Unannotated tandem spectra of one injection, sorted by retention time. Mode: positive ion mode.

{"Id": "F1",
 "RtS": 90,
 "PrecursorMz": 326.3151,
 "data": {"95.0859": 6.7, "103.0762": 5.6, "117.0919": 4.0, "167.1419": 3.8, "187.1711": 4.1, "215.1973": 6.3, "229.2190": 4.0, "247.2474": 3.9, "265.2519": 4.8, "267.2680": 17.0, "285.2786": 100.0, "286.2811": 25.4, "303.2892": 31.2, "304.2943": 14.6}}

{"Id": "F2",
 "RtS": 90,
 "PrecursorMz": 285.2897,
 "data": {"103.0749": 100.0, "111.1173": 77.8, "117.0918": 69.7, "121.1031": 53.5, "135.1150": 57.6, "139.1091": 59.6, "149.1308": 52.5, "153.1291": 69.7, "167.1461": 55.5, "191.1785": 47.5, "201.1829": 73.7, "215.2025": 51.5, "229.2215": 58.6, "247.2434": 81.8}}

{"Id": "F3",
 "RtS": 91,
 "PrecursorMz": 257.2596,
 "data": {"103.0752": 100.0, "107.0852": 45.9, "117.0897": 49.0, "125.0970": 49.7, "135.1178": 43.9, "145.1226": 61.1, "153.1269": 42.0, "159.1377": 42.7, "167.1431": 63.0, "173.1532": 50.3, "187.1684": 63.7, "205.1814": 44.6, "219.2069": 38.8, "237.2188": 79.6}}

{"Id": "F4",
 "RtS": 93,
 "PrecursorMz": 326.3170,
 "data": {"103.0738": 3.8, "109.1019": 4.3, "123.1162": 9.4, "135.1185": 4.2, "139.1128": 3.4, "165.1631": 3.7, "167.1462": 3.7, "187.1687": 4.8, "265.2531": 5.2, "267.2673": 17.3, "268.2700": 4.6, "285.2786": 100.0, "286.2829": 25.0, "303.2910": 33.5}}

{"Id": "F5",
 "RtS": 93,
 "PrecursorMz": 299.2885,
 "data": {"103.0754": 3.0, "109.1012": 5.9, "111.1161": 1.9, "123.1174": 3.2, "137.1319": 2.5, "139.1112": 1.9, "187.1712": 2.3, "239.2371": 17.7, "240.2423": 5.0, "257.2477": 100.0, "258.2509": 12.8, "275.2577": 30.3, "276.2595": 7.7, "289.2783": 2.1}}

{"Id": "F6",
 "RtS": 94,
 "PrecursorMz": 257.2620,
 "data": {"103.0753": 100.0, "111.0802": 39.5, "117.0923": 39.1, "125.0952": 26.8, "135.1177": 28.4, "139.1100": 26.3, "149.1323": 30.5, "153.1260": 35.0, "159.1371": 57.2, "163.1478": 31.7, "167.1433": 26.8, "173.1560": 27.6, "187.1685": 46.1, "215.2037": 26.8}}

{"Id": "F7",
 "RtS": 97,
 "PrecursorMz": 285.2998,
 "data": {"103.0768": 51.5, "125.0941": 60.3, "135.1169": 63.3, "139.1129": 100.0, "150.1353": 50.0, "163.1501": 54.4, "195.1699": 67.7, "209.1903": 54.4, "225.2181": 57.4, "229.2136": 94.1, "247.2418": 57.4, "265.2540": 88.3, "266.2603": 52.9, "283.2661": 92.7}}

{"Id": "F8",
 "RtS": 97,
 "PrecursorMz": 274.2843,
 "data": {"93.0712": 8.1, "117.0899": 11.6, "125.0978": 6.2, "131.1080": 23.4, "139.1177": 7.2, "148.0766": 6.9, "149.1333": 9.1, "167.1400": 7.8, "188.0028": 6.2, "199.1803": 7.5, "205.1845": 6.2, "239.1908": 6.9, "257.2472": 100.0, "258.2479": 9.1}}

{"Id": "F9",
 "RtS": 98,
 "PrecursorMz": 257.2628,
 "data": {"103.0752": 100.0, "117.0907": 57.9, "125.0982": 34.8, "135.1177": 39.3, "139.1086": 27.5, "145.1231": 25.3, "149.1313": 25.8, "153.1271": 29.2, "159.1350": 33.7, "160.1386": 25.8, "167.1430": 31.5, "187.1661": 27.0, "201.1835": 32.6, "215.1982": 27.5}}

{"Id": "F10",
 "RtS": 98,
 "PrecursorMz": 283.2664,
 "data": {"103.0757": 67.6, "111.0786": 52.9, "121.1025": 80.9, "125.0968": 72.1, "131.1062": 92.6, "135.1160": 54.4, "139.1077": 52.9, "149.1316": 60.3, "153.1295": 55.9, "167.1399": 83.8, "195.1720": 100.0, "205.2002": 58.8, "215.1998": 70.6, "247.2383": 61.8}}

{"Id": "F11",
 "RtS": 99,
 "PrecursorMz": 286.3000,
 "data": {"107.0864": 80.8, "109.1003": 50.0, "117.0893": 53.9, "123.1134": 39.7, "145.1182": 51.3, "149.1367": 46.2, "173.1541": 43.6, "187.1707": 39.7, "201.1829": 100.0, "219.1955": 52.6, "229.2165": 59.0, "233.2172": 46.2, "247.0211": 37.2, "268.2643": 46.2}}

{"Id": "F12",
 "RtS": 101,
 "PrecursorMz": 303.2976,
 "data": {"103.0761": 13.4, "113.0593": 8.0, "117.0918": 19.1, "133.1005": 10.3, "152.0586": 8.8, "159.9700": 8.4, "187.1722": 8.4, "201.0900": 9.9, "210.1873": 8.8, "234.9418": 9.2, "245.0654": 13.0, "265.2215": 11.8, "285.2787": 100.0, "286.2786": 25.2}}

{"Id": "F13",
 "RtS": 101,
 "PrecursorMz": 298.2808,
 "data": {"95.0844": 2.8, "96.0887": 2.9, "103.0758": 2.7, "123.1160": 4.4, "125.1311": 3.4, "131.1067": 2.7, "135.1137": 3.2, "221.2252": 4.0, "239.2375": 20.1, "240.2416": 3.0, "257.2473": 100.0, "258.2510": 18.8, "275.2584": 32.5, "276.2602": 7.8}}

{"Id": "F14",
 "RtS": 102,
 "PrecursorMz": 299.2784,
 "data": {"101.0601": 2.9, "103.0763": 2.7, "109.1015": 3.7, "123.1150": 6.0, "125.0945": 3.0, "137.1328": 3.0, "187.1730": 3.3, "239.2365": 14.1, "240.2384": 3.6, "257.2472": 100.0, "258.2499": 16.6, "259.2475": 3.3, "275.2580": 24.1, "276.2590": 3.7}}

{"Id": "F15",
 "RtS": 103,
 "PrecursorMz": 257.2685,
 "data": {"95.0794": 51.8, "101.0619": 55.6, "103.0763": 100.0, "111.0802": 48.1, "117.0909": 97.5, "121.1022": 46.9, "123.1148": 59.2, "135.1183": 53.0, "137.1328": 45.7, "145.1217": 70.3, "187.1683": 74.0, "191.1631": 61.7, "195.1733": 45.7, "201.1874": 53.0}}

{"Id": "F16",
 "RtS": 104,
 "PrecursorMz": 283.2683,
 "data": {"103.0751": 88.2, "107.0844": 48.2, "117.0905": 100.0, "121.1006": 48.2, "125.0958": 80.0, "131.1069": 48.2, "135.1172": 52.9, "139.1142": 48.2, "149.1317": 45.9, "163.1476": 61.2, "167.1452": 67.0, "173.1546": 57.7, "201.1835": 60.0, "247.2387": 78.8}}

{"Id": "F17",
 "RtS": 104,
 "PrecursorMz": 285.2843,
 "data": {"95.0857": 42.1, "103.0754": 100.0, "107.0832": 71.6, "117.0900": 96.8, "121.1019": 70.5, "123.1178": 52.6, "131.1074": 54.7, "173.1525": 46.3, "191.1731": 49.5, "201.1839": 82.1, "209.1934": 44.2, "215.2021": 57.9, "219.1952": 57.9, "243.2298": 45.3}}

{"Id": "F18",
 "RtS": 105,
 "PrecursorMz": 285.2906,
 "data": {"97.1004": 33.0, "103.0749": 100.0, "117.0927": 29.3, "123.1196": 41.4, "125.0940": 28.3, "131.1064": 31.4, "139.1104": 71.7, "143.1083": 28.3, "149.1329": 28.3, "163.1492": 38.2, "173.1559": 54.4, "233.2112": 37.2, "243.2329": 35.6, "265.2550": 29.3}}

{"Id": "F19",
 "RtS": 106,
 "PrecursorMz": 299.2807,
 "data": {"89.0606": 2.6, "97.1003": 2.6, "103.0770": 2.5, "109.1017": 3.1, "123.1163": 3.5, "151.1489": 2.8, "159.1319": 2.6, "237.2189": 3.0, "239.2375": 11.1, "257.2470": 100.0, "258.2506": 21.6, "259.2524": 4.3, "275.2576": 26.9, "276.2604": 7.5}}

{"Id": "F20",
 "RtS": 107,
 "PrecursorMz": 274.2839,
 "data": {"103.0756": 11.8, "132.0796": 8.1, "137.1357": 7.4, "145.1206": 7.4, "158.9583": 8.1, "170.0261": 8.1, "191.1152": 7.1, "201.1607": 8.1, "201.1829": 7.1, "201.9256": 7.4, "235.9518": 7.7, "254.0926": 7.4, "257.2462": 100.0, "258.2484": 14.1}}

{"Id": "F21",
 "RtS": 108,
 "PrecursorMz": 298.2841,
 "data": {"109.1010": 4.7, "111.1179": 2.9, "115.0769": 2.8, "117.0916": 3.8, "123.1171": 5.7, "127.1498": 3.1, "137.1309": 4.8, "159.1371": 3.0, "173.1535": 3.3, "239.2368": 17.9, "257.2477": 100.0, "258.2516": 25.3, "275.2578": 35.5, "276.2620": 4.7}}

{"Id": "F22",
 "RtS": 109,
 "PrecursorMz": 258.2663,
 "data": {"95.0864": 38.4, "103.0748": 100.0, "117.0887": 82.1, "121.1006": 33.0, "123.1192": 36.6, "125.0948": 39.3, "139.1096": 34.8, "149.1332": 28.6, "153.1234": 29.5, "159.1353": 44.6, "171.1373": 33.9, "187.1715": 26.8, "191.1604": 28.6, "201.1851": 64.3}}

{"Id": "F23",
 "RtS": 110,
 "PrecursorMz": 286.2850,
 "data": {"103.0740": 100.0, "107.0852": 54.3, "109.1026": 54.3, "117.0890": 65.7, "125.0950": 90.0, "131.1061": 40.0, "139.1095": 50.0, "153.1249": 64.3, "167.1396": 52.9, "187.1714": 54.3, "201.1849": 58.5, "215.1989": 44.3, "243.2307": 94.3, "265.2529": 42.9}}

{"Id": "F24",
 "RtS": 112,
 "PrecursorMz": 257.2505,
 "data": {"95.0854": 7.8, "97.1028": 7.0, "103.0753": 21.6, "109.1005": 12.9, "111.0790": 7.0, "117.0913": 11.4, "121.1014": 13.6, "131.1061": 10.8, "135.1167": 10.0, "145.1202": 6.7, "173.1548": 9.2, "187.1704": 8.5, "191.1645": 6.7, "257.2474": 100.0}}

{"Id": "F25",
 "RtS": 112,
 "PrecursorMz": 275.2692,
 "data": {"81.8843": 7.1, "103.0751": 8.9, "117.0886": 11.4, "125.0934": 17.5, "130.1581": 7.4, "160.1335": 7.7, "193.0882": 7.1, "195.1880": 7.1, "201.1844": 7.7, "217.2062": 6.4, "257.2487": 100.0, "258.2522": 28.8, "259.2577": 13.5, "271.0295": 6.8}}

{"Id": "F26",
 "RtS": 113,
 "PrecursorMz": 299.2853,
 "data": {"95.0860": 5.3, "103.0750": 6.6, "109.1023": 3.7, "111.0796": 4.1, "117.0892": 3.9, "125.1317": 4.0, "173.1505": 3.0, "239.2374": 12.6, "240.2381": 4.2, "257.2478": 100.0, "258.2516": 24.4, "259.2533": 3.4, "275.2583": 32.7, "276.2596": 6.8}}

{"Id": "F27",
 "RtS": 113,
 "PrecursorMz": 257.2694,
 "data": {"103.0753": 100.0, "107.0861": 43.8, "117.0923": 84.0, "121.0998": 45.8, "131.1066": 50.0, "135.1176": 34.7, "139.1122": 41.0, "149.1335": 36.1, "159.1373": 42.4, "167.1453": 31.3, "173.1559": 35.4, "187.1693": 68.1, "201.1821": 48.6, "205.1820": 38.9}}

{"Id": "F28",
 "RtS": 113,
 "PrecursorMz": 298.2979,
 "data": {"95.0856": 3.2, "109.1016": 2.6, "117.0914": 3.1, "123.1179": 2.9, "137.1322": 2.7, "173.1561": 2.3, "187.1665": 2.1, "221.2228": 2.1, "239.2371": 9.7, "240.2433": 2.9, "257.2480": 100.0, "258.2511": 14.7, "275.2578": 26.2, "276.2599": 10.2}}

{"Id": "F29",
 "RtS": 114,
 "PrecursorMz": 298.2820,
 "data": {"95.0859": 4.1, "103.0757": 3.1, "109.1003": 4.1, "123.1165": 3.3, "157.1236": 3.0, "221.2258": 2.7, "239.2373": 19.9, "240.2425": 2.7, "257.2480": 100.0, "258.2517": 14.6, "275.2571": 29.7, "276.2599": 4.4, "277.2559": 2.7, "289.2747": 3.9}}

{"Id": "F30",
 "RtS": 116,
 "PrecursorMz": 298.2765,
 "data": {"95.0845": 4.5, "103.0756": 4.6, "109.1013": 4.4, "137.1333": 2.7, "177.1613": 2.7, "179.1782": 2.7, "222.2237": 3.0, "239.2374": 14.0, "240.2411": 3.5, "257.2475": 100.0, "258.2517": 24.3, "275.2575": 33.4, "276.2604": 11.7, "277.2658": 3.0}}

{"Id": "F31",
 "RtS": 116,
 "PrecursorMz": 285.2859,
 "data": {"103.0761": 92.0, "107.0860": 49.3, "117.0897": 93.3, "125.0964": 86.7, "145.1187": 100.0, "146.1282": 65.3, "149.1364": 86.7, "173.1558": 76.0, "187.1680": 70.7, "201.1865": 90.6, "215.2010": 52.0, "243.2347": 68.0, "247.2348": 72.0, "265.2483": 69.3}}

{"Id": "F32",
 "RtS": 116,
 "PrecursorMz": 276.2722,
 "data": {"103.0775": 9.3, "118.0917": 6.9, "139.1094": 6.9, "139.1429": 6.1, "140.1156": 13.3, "143.1051": 11.2, "149.1315": 6.1, "163.1110": 6.1, "177.9958": 5.9, "181.1587": 6.1, "203.0856": 6.1, "237.2262": 12.0, "257.2471": 100.0, "258.2490": 27.2}}

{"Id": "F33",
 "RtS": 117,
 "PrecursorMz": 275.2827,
 "data": {"107.0859": 6.9, "117.0935": 10.8, "145.1253": 13.1, "149.1333": 7.2, "160.0606": 6.9, "171.1738": 8.5, "173.1501": 6.9, "191.1729": 7.5, "201.1867": 6.9, "213.9339": 6.6, "251.0496": 7.9, "255.2410": 7.5, "257.2466": 100.0, "258.2499": 20.7}}

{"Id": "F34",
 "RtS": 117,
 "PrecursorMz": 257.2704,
 "data": {"103.0745": 57.9, "107.0899": 78.9, "111.1155": 64.9, "117.0925": 100.0, "125.0968": 66.7, "145.1205": 80.7, "149.1356": 89.4, "153.1288": 66.7, "159.1411": 63.2, "163.1517": 78.9, "167.1427": 66.7, "187.1687": 57.9, "201.1871": 61.4, "233.2111": 66.7}}

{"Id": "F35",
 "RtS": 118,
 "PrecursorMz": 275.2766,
 "data": {"103.0758": 13.2, "113.1324": 5.5, "117.0935": 4.9, "121.0877": 5.3, "125.0949": 7.5, "149.1315": 11.5, "153.1326": 5.5, "201.1819": 5.1, "216.2110": 6.0, "237.2269": 6.2, "255.2218": 6.0, "257.2467": 100.0, "258.2508": 16.6, "259.2524": 6.4}}

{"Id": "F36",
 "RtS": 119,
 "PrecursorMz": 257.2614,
 "data": {"95.0855": 31.0, "103.0757": 100.0, "117.0914": 58.9, "125.0968": 31.8, "135.1187": 24.8, "139.1105": 35.6, "145.1212": 47.7, "149.1339": 30.2, "159.1397": 23.6, "163.1485": 25.6, "173.1537": 38.0, "187.1701": 38.7, "195.1758": 23.6, "205.1801": 23.2}}

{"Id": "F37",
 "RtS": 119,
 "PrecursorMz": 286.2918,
 "data": {"103.0745": 53.6, "107.0882": 58.3, "111.1176": 52.4, "117.0907": 100.0, "122.1028": 44.0, "125.0937": 42.8, "131.1060": 42.8, "149.1362": 40.5, "157.1237": 38.1, "173.1579": 47.6, "187.1655": 67.9, "229.2145": 44.0, "243.2325": 83.4, "266.2532": 58.3}}

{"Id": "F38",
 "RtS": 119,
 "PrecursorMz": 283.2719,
 "data": {"95.0861": 79.0, "97.0657": 57.9, "97.1010": 57.9, "103.0735": 93.0, "121.1025": 100.0, "135.1144": 80.7, "139.1108": 75.4, "145.1253": 96.5, "187.1667": 61.4, "209.1855": 66.7, "215.1986": 66.7, "247.2415": 96.5, "261.2379": 61.4, "265.2550": 87.7}}

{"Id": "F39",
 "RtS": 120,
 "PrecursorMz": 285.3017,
 "data": {"97.0636": 43.8, "103.0770": 81.3, "109.1015": 46.3, "121.1004": 100.0, "131.1064": 46.3, "145.1202": 52.5, "149.1352": 42.5, "153.1284": 47.5, "187.1687": 60.0, "201.1828": 50.0, "205.1847": 66.2, "219.1994": 63.8, "229.2167": 45.0, "243.2304": 43.8}}

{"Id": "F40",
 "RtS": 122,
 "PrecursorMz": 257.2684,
 "data": {"95.0852": 51.9, "103.0764": 100.0, "117.0915": 60.6, "123.1167": 44.2, "131.1116": 31.7, "135.1166": 31.7, "139.1113": 37.5, "145.1228": 33.6, "153.1310": 38.5, "163.1493": 47.1, "177.1589": 35.6, "187.1693": 38.5, "219.2138": 57.7, "237.2155": 84.6}}

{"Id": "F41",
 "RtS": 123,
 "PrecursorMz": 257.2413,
 "data": {"95.0867": 43.6, "103.0757": 100.0, "109.0996": 33.1, "111.0803": 40.6, "117.0922": 39.8, "131.1055": 37.6, "135.1181": 45.9, "143.1072": 45.1, "145.1227": 51.9, "159.1352": 48.9, "187.1679": 45.1, "201.1844": 42.1, "215.2010": 45.1, "219.2132": 87.9}}

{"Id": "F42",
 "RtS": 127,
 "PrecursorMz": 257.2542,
 "data": {"95.0838": 75.2, "103.0746": 100.0, "109.1075": 39.8, "111.0820": 36.3, "117.0906": 38.0, "131.1050": 53.1, "159.1395": 34.5, "163.1486": 29.2, "167.1455": 28.3, "173.1563": 33.6, "187.1710": 51.3, "201.1880": 35.4, "215.1992": 37.2, "219.2023": 27.4}}

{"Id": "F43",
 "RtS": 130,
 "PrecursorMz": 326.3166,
 "data": {"95.0855": 4.1, "97.1010": 5.6, "103.0763": 5.5, "109.0997": 7.3, "111.1167": 4.4, "137.1325": 4.6, "229.2197": 5.7, "247.2403": 4.8, "267.2655": 25.6, "268.2692": 8.7, "285.2795": 100.0, "286.2821": 25.7, "303.2899": 25.0, "304.2975": 9.5}}

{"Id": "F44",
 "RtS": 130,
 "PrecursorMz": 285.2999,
 "data": {"103.0755": 66.3, "117.0942": 100.0, "135.1201": 48.2, "137.1311": 47.0, "139.1120": 63.8, "139.1524": 32.5, "153.1288": 43.4, "159.1464": 32.5, "167.1426": 57.8, "201.1841": 45.8, "205.1762": 33.7, "215.2049": 39.7, "243.2236": 57.8, "283.1528": 78.3}}

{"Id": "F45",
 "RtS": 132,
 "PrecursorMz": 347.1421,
 "data": {"95.0167": 8.0, "124.9712": 6.8, "125.0587": 11.4, "149.0655": 7.7, "153.0515": 11.0, "154.0635": 8.9, "156.0788": 8.0, "163.0807": 7.1, "184.0736": 13.2, "185.0803": 100.0, "186.0818": 11.0, "191.0796": 9.2, "193.0533": 12.3, "345.1466": 7.4}}

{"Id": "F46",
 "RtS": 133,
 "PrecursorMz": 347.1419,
 "data": {"95.0095": 9.4, "95.0865": 7.0, "110.0377": 11.9, "125.0606": 14.6, "139.0388": 12.8, "153.0573": 13.7, "154.0596": 11.5, "181.0729": 7.0, "185.0811": 100.0, "208.0887": 7.9, "211.0716": 9.1, "285.2803": 7.0, "286.2718": 9.1, "299.0771": 7.6}}

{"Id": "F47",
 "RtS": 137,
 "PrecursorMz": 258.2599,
 "data": {"103.0752": 55.9, "109.1013": 31.4, "117.0901": 100.0, "121.1003": 35.3, "125.0993": 31.4, "125.1302": 36.3, "131.1064": 51.0, "137.1297": 37.2, "139.1139": 49.0, "159.1366": 40.2, "187.1720": 47.1, "201.1864": 37.2, "215.1985": 44.1, "219.2083": 47.1}}

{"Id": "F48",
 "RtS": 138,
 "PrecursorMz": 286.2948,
 "data": {"95.0873": 54.9, "103.0754": 100.0, "107.0885": 46.4, "121.1031": 43.9, "123.1192": 32.9, "139.1112": 47.6, "149.1324": 54.9, "149.1503": 31.7, "188.1692": 40.3, "191.1633": 68.3, "201.1804": 35.4, "209.1166": 31.7, "215.2000": 69.5, "229.2193": 41.5}}

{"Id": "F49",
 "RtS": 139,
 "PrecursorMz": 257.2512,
 "data": {"89.0606": 11.5, "103.0729": 10.7, "107.0863": 12.1, "117.0942": 12.9, "121.0999": 10.1, "136.1209": 10.7, "139.1110": 9.0, "145.1258": 8.4, "153.1254": 11.0, "159.1382": 11.0, "187.1674": 9.3, "188.1720": 8.4, "199.1693": 10.7, "257.2488": 100.0}}

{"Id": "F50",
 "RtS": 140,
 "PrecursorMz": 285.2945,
 "data": {"103.0748": 95.0, "109.1039": 68.8, "117.0920": 75.0, "125.0945": 86.3, "131.1049": 98.7, "139.1078": 83.7, "160.1406": 77.5, "163.1490": 98.7, "177.1622": 88.8, "187.1720": 100.0, "215.1992": 77.5, "243.2295": 78.8, "247.2396": 95.0, "283.1531": 90.0}}

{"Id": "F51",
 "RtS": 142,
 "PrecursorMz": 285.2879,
 "data": {"97.1012": 53.1, "101.0596": 53.1, "103.0745": 71.6, "109.1000": 45.7, "115.0735": 44.5, "139.1101": 49.4, "145.1178": 48.1, "159.1353": 46.9, "164.1512": 44.5, "173.1552": 54.3, "177.1594": 50.6, "229.2175": 58.0, "243.2308": 50.6, "283.1493": 100.0}}

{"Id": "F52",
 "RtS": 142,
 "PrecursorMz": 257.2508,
 "data": {"95.0857": 11.1, "103.0748": 34.7, "109.0982": 9.8, "111.1174": 13.5, "117.0907": 22.8, "131.1053": 12.7, "135.1157": 10.8, "139.1114": 9.3, "145.1268": 9.0, "173.1532": 11.6, "201.1840": 9.0, "219.2139": 10.6, "229.2127": 10.8, "257.2479": 100.0}}

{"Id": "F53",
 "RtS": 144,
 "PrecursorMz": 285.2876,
 "data": {"103.0764": 85.7, "117.0935": 80.0, "125.0956": 54.3, "131.1032": 54.3, "132.1092": 51.4, "163.1485": 80.0, "173.1520": 50.0, "181.1577": 50.0, "187.1685": 57.1, "201.1859": 51.4, "215.1948": 58.6, "249.1505": 57.1, "283.1507": 100.0, "283.2674": 60.0}}

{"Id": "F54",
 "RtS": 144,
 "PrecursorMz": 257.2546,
 "data": {"95.0845": 28.4, "103.0747": 78.0, "107.0856": 24.8, "111.0789": 36.7, "111.1176": 25.7, "117.0913": 100.0, "121.0637": 24.8, "131.1028": 23.9, "145.1227": 24.8, "177.1586": 36.7, "191.1618": 27.5, "201.1881": 40.4, "219.2054": 31.2, "237.2222": 43.1}}

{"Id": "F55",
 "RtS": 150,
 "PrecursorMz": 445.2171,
 "data": {"142.0852": 8.5, "149.0194": 8.8, "159.1221": 8.5, "175.0821": 9.9, "230.1937": 8.5, "231.1328": 8.5, "235.1334": 13.2, "247.1372": 11.0, "248.1361": 11.4, "265.1433": 100.0, "266.1457": 19.1, "267.1510": 13.2, "312.1342": 8.5, "359.0424": 8.5}}

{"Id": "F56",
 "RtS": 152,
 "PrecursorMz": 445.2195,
 "data": {"121.1008": 6.4, "133.0638": 7.0, "147.0801": 7.0, "175.0767": 13.1, "193.0918": 7.3, "199.0932": 6.7, "210.1210": 8.4, "247.1317": 44.8, "265.1423": 100.0, "266.1487": 14.8, "283.1615": 8.4, "413.1716": 7.6, "429.1078": 9.0, "429.3632": 6.7}}

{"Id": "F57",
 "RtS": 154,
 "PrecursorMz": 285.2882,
 "data": {"95.0858": 57.7, "103.0748": 100.0, "117.0922": 70.3, "125.0952": 55.0, "129.0923": 48.7, "131.1061": 52.2, "163.1499": 41.4, "177.1611": 45.0, "201.1831": 53.2, "215.1975": 42.3, "229.2180": 49.5, "247.2368": 43.3, "265.2509": 46.8, "283.1537": 97.3}}

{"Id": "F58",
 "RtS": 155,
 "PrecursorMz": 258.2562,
 "data": {"97.1007": 44.3, "103.0737": 77.3, "110.1055": 25.0, "111.0799": 43.2, "115.0756": 25.0, "125.0956": 44.3, "131.1064": 51.1, "139.1118": 100.0, "187.1705": 30.7, "200.9716": 27.3, "201.1838": 72.7, "223.1267": 36.4, "233.2162": 47.7, "239.1476": 26.1}}

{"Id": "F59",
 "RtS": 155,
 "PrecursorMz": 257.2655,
 "data": {"103.0752": 100.0, "104.0777": 27.9, "109.0665": 31.4, "111.0841": 27.9, "113.0985": 30.2, "117.0889": 34.9, "121.1037": 45.4, "131.1056": 29.1, "137.1300": 37.2, "149.1310": 47.7, "159.1448": 44.2, "167.1410": 33.7, "177.1664": 58.1, "215.1982": 37.2}}

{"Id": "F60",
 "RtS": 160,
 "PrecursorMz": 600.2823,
 "data": {"187.0728": 9.3, "189.0961": 12.6, "204.0784": 10.0, "206.0933": 16.4, "220.1197": 9.7, "231.1048": 8.9, "243.0529": 8.9, "249.1130": 100.0, "250.1150": 16.7, "251.1205": 11.9, "265.1127": 13.4, "267.1221": 47.9, "366.1599": 9.3, "402.1709": 9.3}}

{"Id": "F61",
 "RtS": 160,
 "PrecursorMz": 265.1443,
 "data": {"115.0537": 17.8, "120.0813": 20.4, "121.0965": 14.0, "123.1201": 15.3, "131.0852": 14.6, "171.1036": 14.6, "187.0689": 14.0, "192.0783": 15.9, "207.0999": 21.7, "246.1344": 17.8, "247.2398": 14.6, "249.1109": 100.0, "250.1162": 19.1, "265.1424": 51.6}}

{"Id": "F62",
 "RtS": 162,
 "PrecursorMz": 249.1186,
 "data": {"115.0529": 60.0, "116.0592": 57.2, "117.0648": 48.6, "128.0592": 100.0, "129.0706": 60.0, "131.0496": 50.0, "143.0490": 44.3, "144.0566": 45.7, "145.0638": 55.7, "157.0679": 47.2, "173.0612": 41.4, "185.0620": 40.0, "187.0709": 51.4, "231.0999": 87.2}}

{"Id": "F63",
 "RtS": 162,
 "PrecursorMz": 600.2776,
 "data": {"129.0710": 4.6, "131.0865": 5.0, "132.0932": 5.0, "157.0651": 4.5, "159.0826": 5.6, "187.0759": 7.3, "204.0765": 8.6, "219.1002": 8.4, "231.1033": 4.1, "249.1123": 100.0, "250.1174": 8.9, "251.1270": 10.4, "267.1219": 52.5, "268.1274": 9.3}}

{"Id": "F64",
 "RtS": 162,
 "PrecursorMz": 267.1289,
 "data": {"109.1023": 8.0, "115.0541": 6.7, "128.0607": 10.3, "141.0678": 4.9, "159.0783": 7.6, "171.0412": 5.4, "187.0738": 12.2, "189.0926": 5.6, "193.1462": 4.9, "219.1020": 8.7, "231.1017": 5.6, "249.1128": 100.0, "250.1157": 25.8, "265.1428": 5.2}}

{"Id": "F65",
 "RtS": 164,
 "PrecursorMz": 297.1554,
 "data": {"103.0786": 5.2, "109.1023": 5.3, "137.1302": 6.0, "157.1062": 4.0, "211.0724": 5.8, "239.2362": 23.7, "240.2420": 8.3, "242.0899": 4.4, "257.2478": 100.0, "258.2511": 15.6, "259.2475": 5.8, "275.2580": 34.1, "276.2591": 9.7, "279.1359": 5.0}}

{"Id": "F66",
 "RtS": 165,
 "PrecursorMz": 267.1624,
 "data": {"97.1016": 36.7, "115.0542": 41.7, "116.0609": 41.7, "123.1198": 43.3, "155.0544": 38.3, "163.1465": 38.3, "189.0783": 36.7, "189.1138": 36.7, "203.1789": 38.3, "223.1119": 40.0, "249.1105": 75.0, "249.1430": 48.3, "249.2727": 38.3, "265.1416": 100.0}}

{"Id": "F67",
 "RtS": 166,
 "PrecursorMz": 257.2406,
 "data": {"103.0732": 61.4, "107.0852": 36.5, "111.0799": 39.6, "117.0880": 46.8, "125.0944": 40.6, "125.1311": 37.5, "131.1064": 87.5, "139.1107": 34.4, "153.1284": 68.7, "177.1621": 34.4, "187.1706": 100.0, "201.1840": 65.6, "219.1941": 36.5, "219.2125": 34.4}}

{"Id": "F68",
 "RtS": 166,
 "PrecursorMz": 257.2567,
 "data": {"101.0595": 69.3, "101.0934": 29.7, "103.0777": 100.0, "107.0836": 41.6, "117.0910": 37.6, "125.0977": 34.7, "131.1057": 43.6, "139.1120": 51.5, "145.1235": 54.4, "173.1567": 41.6, "187.1730": 34.7, "205.1797": 42.6, "215.2000": 30.7, "220.2102": 29.7}}

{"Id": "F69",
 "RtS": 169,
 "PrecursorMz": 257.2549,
 "data": {"95.0864": 46.2, "97.0997": 53.8, "101.0600": 62.5, "103.0776": 100.0, "117.0900": 40.0, "137.1341": 45.0, "139.1102": 46.2, "149.1332": 63.8, "159.1358": 52.5, "163.0729": 50.0, "173.1535": 72.5, "219.2123": 87.5, "225.1461": 43.8, "255.1488": 45.0}}

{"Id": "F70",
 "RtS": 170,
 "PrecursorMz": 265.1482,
 "data": {"124.1213": 92.9, "128.1156": 82.1, "129.0728": 78.6, "133.1052": 75.0, "173.0544": 85.7, "187.1206": 89.3, "190.0611": 82.1, "191.1454": 78.6, "209.1970": 92.9, "217.0932": 92.9, "227.1691": 82.1, "247.1304": 78.6, "249.2634": 82.1, "263.1293": 100.0}}

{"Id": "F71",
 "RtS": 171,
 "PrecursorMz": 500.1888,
 "data": {"138.0288": 9.9, "153.0541": 18.6, "181.0511": 100.0, "182.0529": 24.8, "199.0598": 26.4, "199.9949": 9.1, "200.0652": 12.4, "201.0309": 9.1, "310.0862": 9.5, "313.0958": 9.9, "325.0953": 14.9, "343.1051": 36.0, "344.1115": 12.8, "435.8392": 11.2}}

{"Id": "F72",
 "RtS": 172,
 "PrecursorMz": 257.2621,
 "data": {"117.0912": 73.2, "118.1003": 44.6, "121.1096": 78.6, "149.1281": 42.8, "151.0380": 44.6, "153.1262": 46.4, "157.1270": 44.6, "159.1378": 100.0, "163.1499": 71.5, "181.1572": 55.4, "207.1402": 55.4, "219.2052": 64.3, "231.9315": 46.4, "255.1234": 46.4}}

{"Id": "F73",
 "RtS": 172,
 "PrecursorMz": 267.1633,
 "data": {"108.0437": 11.1, "109.1023": 15.7, "145.0486": 11.5, "147.0766": 19.6, "161.0582": 11.5, "173.0611": 11.5, "187.0743": 16.2, "190.0611": 17.0, "209.1208": 20.0, "249.1124": 100.0, "250.1156": 21.3, "251.1850": 16.6, "265.1421": 24.3, "265.2539": 14.0}}

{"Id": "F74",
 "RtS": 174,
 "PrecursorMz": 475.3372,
 "data": {"103.0197": 55.8, "123.1178": 48.8, "131.0830": 48.8, "133.0639": 46.5, "138.0335": 46.5, "189.0932": 55.8, "219.0787": 53.5, "244.1515": 51.1, "255.1617": 53.5, "257.0644": 62.8, "277.1498": 90.6, "297.1443": 100.0, "383.1455": 60.5, "457.3232": 55.8}}

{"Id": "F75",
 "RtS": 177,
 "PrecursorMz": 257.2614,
 "data": {"95.0840": 60.6, "97.1018": 63.6, "103.0759": 100.0, "107.0827": 44.0, "109.1002": 63.6, "117.0893": 53.0, "131.1070": 56.1, "135.1160": 51.5, "139.1137": 62.1, "145.1236": 60.6, "159.1360": 65.2, "167.0781": 45.5, "187.1660": 48.5, "215.1937": 50.0}}

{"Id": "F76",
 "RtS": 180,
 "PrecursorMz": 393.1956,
 "data": {"121.0265": 20.9, "130.1581": 16.5, "133.0799": 17.4, "141.0821": 20.0, "149.0226": 100.0, "163.9907": 16.5, "167.0351": 24.3, "177.0554": 20.9, "183.1332": 18.3, "195.1241": 18.3, "223.1001": 17.4, "227.9369": 19.1, "321.2375": 21.7, "391.2183": 32.2}}

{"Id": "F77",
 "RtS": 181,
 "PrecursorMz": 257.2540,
 "data": {"103.0763": 100.0, "107.0878": 36.2, "117.0893": 86.6, "125.0945": 49.5, "131.1061": 36.2, "139.1111": 72.4, "145.1246": 35.2, "153.1297": 42.8, "159.1393": 57.1, "173.1571": 36.2, "187.1668": 41.0, "205.1812": 50.5, "219.2052": 39.0, "237.2220": 38.1}}

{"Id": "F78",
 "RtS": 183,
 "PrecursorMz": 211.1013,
 "data": {"97.0623": 6.2, "104.9618": 6.2, "105.0333": 49.0, "106.0394": 9.0, "145.0303": 8.0, "149.0597": 100.0, "150.0622": 18.5, "177.0536": 11.7, "178.0601": 7.5, "191.0685": 7.5, "191.1149": 6.2, "193.1239": 8.5, "209.0785": 25.0, "209.1126": 8.3}}

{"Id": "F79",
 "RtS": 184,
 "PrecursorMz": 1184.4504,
 "data": {"167.0729": 7.0, "224.1405": 4.9, "271.0946": 6.8, "287.2308": 5.3, "349.0686": 4.5, "419.1783": 4.7, "440.1443": 12.1, "441.1499": 4.9, "442.1480": 6.2, "475.1303": 4.9, "603.2036": 100.0, "604.2147": 53.9, "605.2114": 15.9, "610.1218": 4.9}}

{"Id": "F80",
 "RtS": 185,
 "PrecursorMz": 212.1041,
 "data": {"105.0334": 39.2, "107.0375": 6.9, "109.9345": 8.0, "114.0434": 10.1, "129.0670": 6.6, "135.1174": 6.6, "140.9734": 9.0, "149.0585": 100.0, "149.1502": 6.6, "150.0620": 12.5, "151.0599": 10.1, "151.1186": 6.6, "170.0596": 8.3, "193.1583": 8.0}}

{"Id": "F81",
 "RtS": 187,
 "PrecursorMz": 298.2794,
 "data": {"103.0748": 6.5, "123.0426": 5.3, "136.0852": 5.3, "145.1012": 5.7, "185.1539": 8.0, "187.1667": 5.1, "237.2206": 6.9, "239.2377": 17.1, "240.2386": 7.5, "255.2345": 5.5, "257.2490": 100.0, "258.2525": 21.4, "275.2596": 35.7, "276.2602": 9.4}}

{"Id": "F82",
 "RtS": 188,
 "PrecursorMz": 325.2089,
 "data": {"109.1021": 4.8, "111.1168": 5.0, "125.0991": 10.6, "125.1304": 7.6, "131.1033": 4.8, "137.1309": 5.6, "149.0943": 7.2, "153.1293": 4.8, "267.0994": 4.8, "267.2669": 19.4, "285.2787": 100.0, "286.2804": 30.0, "303.2878": 40.8, "304.2901": 6.8}}

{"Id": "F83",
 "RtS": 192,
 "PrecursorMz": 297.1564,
 "data": {"107.0491": 8.5, "117.0890": 9.6, "133.0680": 15.2, "137.1356": 7.7, "153.1245": 10.8, "211.0751": 8.1, "221.2282": 10.6, "239.2358": 20.8, "240.2415": 7.9, "257.2478": 100.0, "258.2500": 36.5, "275.2561": 39.6, "276.2605": 8.3, "279.1395": 8.3}}

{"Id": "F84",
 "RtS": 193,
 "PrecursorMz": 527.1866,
 "data": {"121.0375": 9.5, "153.0535": 13.3, "154.0624": 24.8, "171.0654": 13.3, "181.0509": 100.0, "182.0535": 14.3, "184.0716": 13.9, "185.0814": 19.4, "186.0781": 9.9, "199.0575": 24.5, "319.1529": 8.8, "325.0959": 10.9, "343.1052": 18.4, "344.1203": 13.3}}

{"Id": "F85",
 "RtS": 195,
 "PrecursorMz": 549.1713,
 "data": {"141.0962": 12.1, "142.0756": 11.5, "182.0484": 31.3, "209.1164": 13.2, "217.1386": 12.6, "233.0797": 38.5, "298.1765": 14.3, "337.1028": 100.0, "338.1103": 33.0, "339.1186": 18.1, "415.2474": 12.1, "500.1540": 12.6, "538.5150": 17.0, "546.1639": 19.2}}

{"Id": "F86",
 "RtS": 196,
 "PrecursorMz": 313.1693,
 "data": {"124.1212": 22.7, "125.0555": 22.7, "143.1107": 22.7, "149.0609": 100.0, "149.0968": 21.7, "181.0592": 25.5, "197.1266": 23.6, "211.0748": 43.4, "213.0912": 25.5, "223.0714": 29.3, "229.0848": 26.4, "261.1899": 23.6, "279.1382": 40.6, "297.2536": 24.5}}

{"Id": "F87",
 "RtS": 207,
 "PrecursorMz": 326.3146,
 "data": {"103.0579": 7.8, "103.0772": 12.1, "115.0564": 8.0, "191.1638": 10.9, "225.1448": 8.9, "265.1016": 8.3, "265.2490": 7.8, "267.2675": 12.9, "285.2796": 100.0, "286.2808": 27.3, "287.2850": 10.1, "303.2891": 19.3, "304.2982": 10.6, "324.1437": 10.3}}

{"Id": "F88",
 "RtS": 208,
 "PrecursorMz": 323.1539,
 "data": {"122.9919": 8.3, "123.0449": 8.3, "125.0968": 9.7, "135.1187": 8.3, "145.0749": 9.7, "161.1162": 8.6, "163.1440": 9.0, "167.1424": 12.6, "177.0633": 9.0, "245.0966": 8.6, "249.2571": 13.0, "267.2708": 28.4, "285.2781": 100.0, "303.2930": 21.2}}

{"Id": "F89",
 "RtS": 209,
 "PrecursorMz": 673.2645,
 "data": {"137.0584": 11.3, "151.0394": 20.7, "153.0563": 22.3, "181.0503": 100.0, "182.0562": 22.3, "199.0603": 11.7, "313.1010": 17.6, "313.1360": 10.5, "325.1061": 12.1, "331.1597": 24.2, "343.1028": 42.6, "343.1504": 11.7, "621.1824": 9.8, "664.8926": 10.2}}

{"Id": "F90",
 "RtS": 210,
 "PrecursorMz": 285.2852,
 "data": {"103.0753": 40.9, "107.0499": 97.0, "111.0784": 59.1, "125.0911": 39.4, "139.1107": 50.0, "151.1137": 37.9, "153.0974": 39.4, "167.1434": 54.5, "183.2058": 37.9, "215.1995": 100.0, "247.2450": 37.9, "251.1958": 40.9, "251.2221": 40.9, "261.2453": 50.0}}

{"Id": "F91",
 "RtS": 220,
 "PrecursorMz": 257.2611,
 "data": {"95.0844": 31.2, "103.0759": 52.5, "115.0755": 28.7, "117.0902": 100.0, "125.0959": 35.0, "134.0933": 31.2, "137.1353": 33.8, "138.0591": 32.5, "153.1663": 28.7, "159.0910": 30.0, "187.1721": 47.5, "201.1792": 46.2, "205.1802": 31.2, "241.1379": 30.0}}

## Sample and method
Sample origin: Homo sapiens
Instrument: maXis
Material: skin swab
Title: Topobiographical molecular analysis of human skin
